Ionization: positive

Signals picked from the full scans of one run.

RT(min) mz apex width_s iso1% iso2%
17.59 458.356 5.8e1 4 - -
17.60 702.513 8.9e1 3 - -
17.60 470.454 8.3e1 4 - -
17.60 691.667 7.3e1 3 - -
17.61 754.644 7.3e1 5 - -
17.61 528.533 6.3e1 2 - -
17.61 483.364 6.2e1 5 - -
17.61 459.341 1.4e2 15 - -
17.61 217.104 1.1e2 38 - -
17.61 568.458 9.2e1 6 - -
17.61 499.390 8.7e1 7 - -
17.61 675.507 8.2e1 8 48 -
17.61 791.227 7.3e1 3 - -
17.61 456.444 6.4e1 3 - -
17.61 399.295 6.0e1 7 - -
17.61 229.142 5.5e1 12 - -
17.62 571.461 1.4e2 3 - -
17.62 489.329 1.3e2 10 - -
17.62 415.293 1.2e2 12 - -
17.62 668.589 1.1e2 4 - -
17.62 710.619 1.1e2 7 - -
17.62 716.665 9.8e1 3 - -
17.62 651.639 9.5e1 10 - -
17.62 781.171 9.4e1 3 - -
17.62 790.220 8.5e1 4 - -
17.62 547.370 8.5e1 4 - -
17.62 619.423 7.8e1 4 - -
17.62 747.553 7.1e1 10 - -
17.62 145.986 5.3e1 8 - -
17.62 416.308 4.3e1 6 - -
17.63 273.165 1.3e2 30 - -
17.63 533.358 1.1e2 8 - -
17.63 429.309 1.1e2 40 44 -
17.63 704.680 1.0e2 26 - -
17.63 371.270 9.3e1 5 - -
17.63 460.372 7.7e1 3 - -
17.63 616.457 7.6e1 4 - -
17.63 359.236 6.6e1 6 - -
17.63 403.294 4.5e1 4 - -
17.64 487.372 1.5e2 20 - -
17.64 555.448 9.1e1 4 - -
17.64 706.690 8.9e1 3 - -
17.64 575.399 7.9e1 7 - -
17.64 588.387 6.0e1 6 - -
17.64 704.521 5.0e1 4 - -
17.65 473.363 1.3e2 22 - -
17.65 596.485 1.2e2 3 - -
17.65 477.400 1.1e2 4 - -
17.65 597.485 9.6e1 4 - -
17.65 313.231 9.3e1 18 - -
17.65 638.528 8.2e1 6 - -
17.65 567.451 7.7e1 4 - -
17.65 393.308 5.9e1 4 - -
17.65 717.523 5.8e1 6 - -
17.65 503.335 5.6e1 5 - -
17.66 682.608 1.4e2 14 - -
17.66 451.385 1.2e2 6 - -
17.66 666.667 1.0e2 5 - -
17.66 718.684 9.8e1 3 - -
17.66 417.301 8.5e1 5 - -
17.66 577.386 8.5e1 7 - -
17.66 716.677 7.3e1 3 - -
17.66 673.630 7.2e1 5 - -
17.66 385.277 6.3e1 3 - -
17.66 338.340 4.7e1 4 - -
17.66 413.270 4.7e1 9 - -
17.67 688.638 1.3e2 3 - -
17.67 617.561 1.2e2 5 - -
17.67 693.680 5.5e1 4 - -
17.67 511.379 5.1e1 9 - -
17.67 730.550 5.1e1 4 - -
17.67 509.462 1.5e2 4 - -
17.67 688.649 1.3e2 25 - -
17.67 434.368 9.2e1 4 - -
17.67 553.439 9.2e1 5 - -
17.67 556.562 8.2e1 4 - -
17.67 721.488 8.0e1 4 - -
17.67 383.326 6.3e1 15 - -
17.67 725.635 6.3e1 6 - -
17.68 674.630 1.5e2 11 - -
17.68 645.580 1.2e2 5 - -
17.68 449.375 1.1e2 5 - -
17.68 484.477 9.5e1 11 - -
17.68 719.538 7.5e1 4 - -
17.68 442.424 6.5e1 15 - -
17.68 472.379 5.7e1 7 - -
17.68 822.658 5.3e1 5 - -
17.69 658.605 1.5e2 7 - -
17.69 598.508 1.5e2 12 - -
17.69 663.632 1.1e2 7 - -
17.69 638.539 1.1e2 5 - -
17.69 439.386 9.2e1 3 - -
17.69 455.350 7.5e1 4 - -
17.69 612.630 6.9e1 4 - -
17.69 355.285 3.6e1 4 - -
17.70 475.388 1.5e2 13 - -
17.70 649.618 1.3e2 22 - -
17.70 511.485 1.3e2 11 - -
17.70 477.408 1.3e2 7 - -
17.70 454.423 1.2e2 5 - -
17.70 702.508 1.0e2 4 - -
17.70 663.642 9.3e1 6 - -
17.70 569.462 8.6e1 4 - -
17.70 705.507 8.2e1 5 - -
17.71 599.509 1.6e2 9 - -
17.71 635.605 1.6e2 4 - -
17.71 491.422 1.5e2 8 - -
17.71 516.437 1.3e2 10 - -
17.71 489.399 1.3e2 7 - -
17.71 671.572 1.3e2 8 - -
17.71 502.419 1.2e2 23 - -
17.71 514.420 9.9e1 7 - -
17.71 420.342 9.4e1 10 - -
17.71 716.669 9.0e1 6 - -
17.71 625.521 8.8e1 7 - -
17.71 595.461 8.6e1 4 - -
17.71 455.422 7.9e1 8 - -
17.71 720.708 7.7e1 5 - -
17.71 801.608 6.2e1 6 - -
17.71 336.295 5.7e1 7 - -
17.71 532.350 5.7e1 4 - -
17.71 427.390 5.6e1 4 - -
17.71 906.237 5.1e1 4 86 -
17.71 553.412 5.0e1 5 - -
17.72 585.490 1.5e2 6 - -
17.72 407.329 1.3e2 50 - -
17.72 443.325 1.2e2 9 - -
17.72 611.610 1.1e2 10 - -
17.72 597.596 9.6e1 12 - -
17.72 716.682 9.4e1 6 - -
17.72 395.330 9.3e1 29 - -
17.72 732.583 8.8e1 8 - -
17.72 665.655 8.5e1 11 - -
17.72 653.539 8.0e1 6 - -
17.72 598.615 7.1e1 7 - -
17.72 406.325 4.9e1 3 - -
17.72 691.492 4.8e1 6 - -
17.72 611.179 4.3e1 6 - -
17.72 643.549 1.2e2 2 - -
17.72 613.508 1.1e2 7 - -
17.72 610.502 9.6e1 5 - -
17.72 470.457 9.4e1 2 - -
17.72 541.533 8.9e1 4 - -
17.72 322.292 8.4e1 4 - -
17.72 523.845 6.5e1 17 - -
17.72 685.184 3.9e1 3 - -
17.73 658.505 1.5e2 6 - -
17.73 559.479 1.5e2 25 - -
17.73 453.403 1.3e2 10 - -
17.73 499.395 1.2e2 5 - -
17.73 422.363 1.1e2 51 - -
17.73 448.379 9.7e1 8 - -
17.73 397.345 9.7e1 4 - -
17.73 581.464 8.0e1 6 - -
17.73 393.311 7.6e1 5 - -
17.73 575.390 7.4e1 6 - -
17.73 569.580 7.3e1 3 - -
17.73 542.551 5.8e1 5 - -
17.73 684.187 5.3e1 7 - -
17.74 424.367 1.5e2 21 - -
17.74 468.438 1.4e2 4 - -
17.74 423.354 1.2e2 9 - -
17.74 459.350 1.1e2 9 - -
17.74 409.345 1.1e2 23 - -
17.74 675.624 9.6e1 6 - -
17.74 541.544 9.4e1 18 - -
17.74 391.285 7.5e1 5 - -
17.74 556.570 5.7e1 6 - -
17.75 485.380 1.5e2 6 - -
17.75 629.539 1.5e2 9 - -
17.75 712.614 1.4e2 5 - -
17.75 637.623 1.4e2 20 - -
17.75 421.344 1.3e2 17 - -
17.75 728.622 1.2e2 5 - -
17.75 555.550 1.0e2 8 - -
17.75 425.369 9.7e1 6 - -
17.75 431.326 9.4e1 14 - -
17.75 380.325 9.0e1 11 - -
17.75 434.362 8.9e1 5 - -
17.75 368.303 8.0e1 11 - -
17.75 711.595 7.8e1 3 - -
17.75 790.586 7.2e1 5 - -
17.75 717.538 7.1e1 9 - -
17.75 229.138 5.0e1 4 - -
17.76 595.582 1.4e2 3 - -
17.76 657.552 1.4e2 5 - -
17.76 641.537 1.3e2 8 - -
17.76 527.420 1.3e2 21 - -
17.76 512.401 1.2e2 10 - -
17.76 611.605 1.2e2 4 - -
17.76 439.391 1.2e2 18 - -
17.76 411.355 1.1e2 15 - -
17.76 461.370 1.1e2 13 - -
17.76 474.386 1.0e2 3 - -
17.76 437.377 1.0e2 14 - -
17.76 397.340 1.0e2 6 - -
17.76 706.692 9.5e1 6 - -
17.76 446.336 8.7e1 3 - -
17.76 460.369 8.3e1 6 - -
17.76 553.424 7.1e1 4 - -
17.76 513.510 6.3e1 3 - -
17.76 694.706 6.1e1 4 - -
17.76 354.287 6.0e1 5 - -
17.76 547.369 5.9e1 4 - -
17.76 382.331 5.1e1 11 - -
17.76 499.494 5.0e1 5 - -
17.77 633.591 1.5e2 13 - -
17.77 638.633 1.5e2 6 - -
17.77 503.415 1.5e2 4 - -
17.77 477.404 1.4e2 6 - -
17.77 703.532 1.2e2 16 - -
17.77 449.373 1.2e2 11 - -
17.77 447.352 1.2e2 10 - -
17.77 685.574 1.2e2 7 - -
17.77 658.488 1.1e2 5 - -
17.77 433.345 1.0e2 5 - -
17.77 583.470 9.3e1 3 - -
17.77 391.280 8.1e1 3 - -
17.77 533.358 8.0e1 3 - -
17.77 379.300 7.9e1 7 - -
17.77 456.446 6.5e1 6 - -
17.77 715.555 6.2e1 6 - -
17.77 195.122 4.3e1 3 - -
17.78 617.558 1.4e2 3 - -
17.78 655.556 1.3e2 10 - -
17.78 501.400 1.2e2 21 - -
17.78 488.403 1.2e2 12 - -
17.78 515.420 1.1e2 5 - -
17.78 435.360 9.7e1 14 - -
17.78 663.640 9.6e1 3 - -
17.78 541.428 9.1e1 4 - -
17.78 746.547 8.1e1 13 - -
17.78 322.289 7.3e1 3 - -
17.78 610.174 6.9e1 8 - -
17.78 744.544 6.3e1 5 - -
17.78 525.388 5.9e1 4 - -
17.78 653.661 5.6e1 3 - -
17.78 432.346 5.6e1 21 - -
17.78 744.704 5.0e1 5 - -
17.78 406.331 5.0e1 3 - -
17.78 463.391 1.5e2 9 - -
17.78 543.435 1.4e2 5 - -
17.78 467.419 1.4e2 17 - -
17.78 668.581 1.2e2 5 - -
17.78 433.342 1.0e2 18 - -
17.78 381.318 6.4e1 9 - -
17.78 773.591 5.4e1 5 - -
17.81 683.600 1.4e2 4 - -
17.81 445.788 1.2e2 3 - -
17.81 482.819 6.2e1 17 - -
17.82 115.968 1.4e2 2 - -
17.82 421.790 1.2e2 4 - -
17.82 104.010 1.2e2 2 - -
17.83 450.781 8.8e1 3 - -
17.83 195.995 7.3e1 4 - -
17.84 173.964 1.0e2 2 - -
17.84 148.936 6.7e1 3 - -
17.85 158.005 1.5e2 15 - -
17.85 169.980 1.1e2 2 - -
17.85 279.858 6.4e1 3 - -
17.85 165.988 5.8e1 11 - -
17.85 153.993 4.4e1 3 - -
17.86 130.011 9.3e1 13 - -
17.86 163.994 7.1e1 8 - -
17.87 241.885 1.4e2 6 - -
17.87 275.882 1.1e2 2 - -
17.87 137.966 4.5e1 4 - -
17.87 253.837 4.1e1 5 - -
17.88 326.880 6.9e1 4 - -
17.88 200.999 6.2e1 11 - -
17.88 102.014 4.7e1 5 - -
17.88 282.908 3.9e1 4 - -
17.88 314.890 3.6e1 5 - -
17.89 110.522 8.9e1 15 - -
17.89 305.877 7.2e1 4 - -
17.89 109.022 5.6e1 11 - -
17.89 171.995 1.1e2 17 - -
17.89 169.983 1.0e2 5 - -
17.89 271.888 8.2e1 4 - -
17.89 138.998 6.6e1 11 - -
17.89 112.962 5.5e1 5 - -
17.89 187.962 4.6e1 8 - -
17.89 127.967 4.6e1 14 - -
17.89 512.809 4.5e1 9 - -
17.89 420.778 3.7e1 6 - -
17.90 297.878 1.5e2 5 - -
17.90 259.887 1.0e2 3 - -
17.90 102.015 5.4e1 20 - -
17.91 263.868 7.3e1 13 - -
17.91 271.883 6.1e1 3 - -
17.91 260.879 5.2e1 4 - -
17.91 373.788 3.4e1 5 - -
17.91 269.889 3.4e1 5 - -
17.92 156.973 1.1e2 15 - -
17.92 199.991 5.1e1 7 - -
17.92 375.790 3.9e1 11 - -
17.92 140.998 3.7e1 4 - -
17.92 143.046 3.3e1 16 - -
17.93 408.781 1.5e2 14 - -
17.93 275.887 1.1e2 12 - -
17.93 254.861 9.1e1 9 - -
17.93 247.944 8.5e1 15 - -
17.93 165.986 4.4e1 12 - -
17.93 481.715 4.3e1 16 - -
17.94 147.971 1.4e2 15 - -
17.94 304.887 1.2e2 6 - -
17.94 276.894 7.0e1 17 - -
17.94 126.967 5.4e1 16 - -
17.94 318.786 4.9e1 3 - -
17.94 180.991 5.9e1 9 - -
17.94 145.930 5.3e1 4 - -
17.94 404.799 5.1e1 9 - -
17.94 176.975 3.6e1 6 - -
17.96 155.989 7.7e1 4 - -
17.97 509.707 6.2e1 7 - -
17.98 114.968 1.3e2 20 - -
17.98 361.789 3.6e1 5 - -
17.99 363.786 1.5e2 14 - -
17.99 143.961 8.7e1 5 - -
17.99 183.989 7.7e1 12 - -
17.99 289.883 5.1e1 6 - -
17.99 406.784 4.2e1 3 - -
17.99 140.998 3.4e1 4 - -
18.00 256.880 9.1e1 6 - -
18.00 288.887 7.3e1 9 - -
18.00 259.891 1.1e2 9 - -
18.00 318.791 6.5e1 11 - -
18.00 247.866 3.7e1 9 - -
18.02 365.790 3.3e1 9 - -
18.03 244.869 5.0e1 11 - -
18.03 289.890 3.6e1 4 - -
18.04 199.988 3.6e1 4 - -
18.05 183.984 5.7e1 7 - -
18.05 260.880 4.9e1 7 - -
18.06 112.961 5.5e1 7 - -
18.06 131.974 3.7e1 16 - -
18.07 254.863 5.0e1 2 - -
18.08 143.962 7.6e1 59 - -
18.11 304.885 3.5e1 4 - -
18.13 184.987 4.3e1 4 - -
18.13 247.941 3.8e1 7 - -
18.15 304.891 4.4e1 4 - -
18.16 259.886 6.5e1 6 - -
18.16 126.972 3.6e1 3 - -
18.16 363.784 5.7e1 3 - -
18.20 145.932 4.0e1 13 - -
18.22 115.967 4.4e1 3 - -
18.25 117.939 4.5e1 4 - -
18.36 111.973 5.0e1 9 - -
18.38 145.929 3.7e1 3 - -
18.39 159.972 5.3e1 6 - -
18.49 246.861 5.6e1 14 - -
18.50 159.967 4.1e1 18 - -
18.52 146.939 4.7e1 13 - -
18.53 107.952 3.5e1 13 - -
18.55 142.964 4.5e1 3 - -
18.56 158.002 4.6e1 10 - -
18.59 186.959 4.6e1 8 - -
18.60 158.005 3.9e1 5 - -
18.60 139.965 4.7e1 9 - -
18.61 142.962 4.7e1 6 - -
18.67 145.932 4.7e1 14 - -
18.71 145.929 3.9e1 3 - -
18.71 130.970 4.8e1 4 - -
18.77 146.940 5.6e1 15 - -
18.79 142.962 3.3e1 17 - -
18.81 246.860 3.4e1 6 - -
18.83 158.003 3.4e1 23 - -
18.87 182.969 3.3e1 7 - -
18.92 145.934 5.3e1 15 - -
18.98 146.939 5.9e1 37 - -
18.99 158.961 6.9e1 4 - -
19.04 145.932 5.6e1 6 - -
19.10 107.952 4.2e1 27 - -
19.16 186.955 3.4e1 9 - -
19.17 145.930 4.8e1 5 - -
19.21 130.967 4.9e1 19 - -
19.27 143.960 5.0e1 12 - -
19.27 186.959 3.4e1 10 - -
19.29 106.992 3.7e1 22 - -
